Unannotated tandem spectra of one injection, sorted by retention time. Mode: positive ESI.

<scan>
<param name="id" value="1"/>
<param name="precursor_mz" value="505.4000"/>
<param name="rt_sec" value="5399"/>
<x>497.183 489.284 488.597 487.693 486.811 478.377 473.103 470.688 463.418 460.550 449.482 448.413 447.491 446.338 445.367 431.780 421.189 420.234 419.263 416.350 395.288 389.432 378.022 343.232 336.225 323.678 283.169 281.283</x>
<h>12 5 13 100 11 7 5 7 5 7 5 9 20 8 26 6 13 7 5 6 5 11 9 5 9 5 6 10</h>
</scan>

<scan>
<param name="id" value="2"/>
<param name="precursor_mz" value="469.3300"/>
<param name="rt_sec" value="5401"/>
<x>460.841 453.303 452.536 451.308 439.948 438.798 437.458 434.792 432.863 428.425 427.478 426.792 411.412 410.726 406.160 387.236 385.349 384.376 382.423 381.450 340.683 329.336 320.301 297.280 296.298 284.348 213.046 157.181</x>
<h>10 8 69 100 8 6 5 8 6 8 12 6 22 9 9 6 31 14 5 7 6 22 4 4 6 4 13 5</h>
</scan>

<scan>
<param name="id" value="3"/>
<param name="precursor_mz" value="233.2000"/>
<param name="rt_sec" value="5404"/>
<x>209.120 202.199 188.105 174.210 162.953 159.204 158.102 134.872 131.982 125.018 111.144</x>
<h>11 37 15 100 85 41 46 28 17 29 30</h>
</scan>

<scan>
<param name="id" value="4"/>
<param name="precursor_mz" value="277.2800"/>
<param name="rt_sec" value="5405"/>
<x>260.180 259.263 250.231 249.181 247.862 246.978 241.289 233.239 221.241 219.077 218.022 217.224 210.110 205.078 199.170 196.103 194.197 193.082 190.097 179.163 165.154 153.187 137.079 134.141 132.163 114.112 113.100</x>
<h>29 69 2 15 2 9 11 4 21 19 6 31 2 8 3 2 3 19 4 5 13 11 3 2 100 3 3</h>
</scan>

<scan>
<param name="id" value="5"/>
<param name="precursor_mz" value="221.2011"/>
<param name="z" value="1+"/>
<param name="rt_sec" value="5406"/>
<x>179.116 164.215 162.189 153.194 152.040 148.969 138.136 133.147 128.143 124.889 122.006 119.056 99.020</x>
<h>10 81 8 2 3 3 100 3 2 4 10 2 5</h>
</scan>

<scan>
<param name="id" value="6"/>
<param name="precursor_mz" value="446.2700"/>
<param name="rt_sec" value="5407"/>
<x>431.074 430.236 429.408 428.672 418.477 411.354 400.222 398.441 393.465 389.402 388.332 387.307 386.464 371.371 369.224 365.007 364.262 362.285 361.384 342.125 341.250 333.160 315.374 301.374 299.297 168.191 161.081 132.981</x>
<h>3 100 50 50 3 7 5 3 3 3 21 10 8 3 3 3 3 3 19 4 6 4 4 4 3 4 3 3</h>
</scan>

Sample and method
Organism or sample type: Homo sapiens
Mass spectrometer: LTQ Orbitrap Velos
Preparation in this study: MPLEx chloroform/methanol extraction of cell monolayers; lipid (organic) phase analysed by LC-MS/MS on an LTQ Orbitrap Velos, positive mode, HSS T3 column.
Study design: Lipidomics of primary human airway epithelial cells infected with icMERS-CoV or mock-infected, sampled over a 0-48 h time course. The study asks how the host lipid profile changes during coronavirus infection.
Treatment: mock infection
Time: 12 h
Method: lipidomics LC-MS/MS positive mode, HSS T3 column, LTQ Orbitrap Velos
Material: primary human airway epithelial cells
Project: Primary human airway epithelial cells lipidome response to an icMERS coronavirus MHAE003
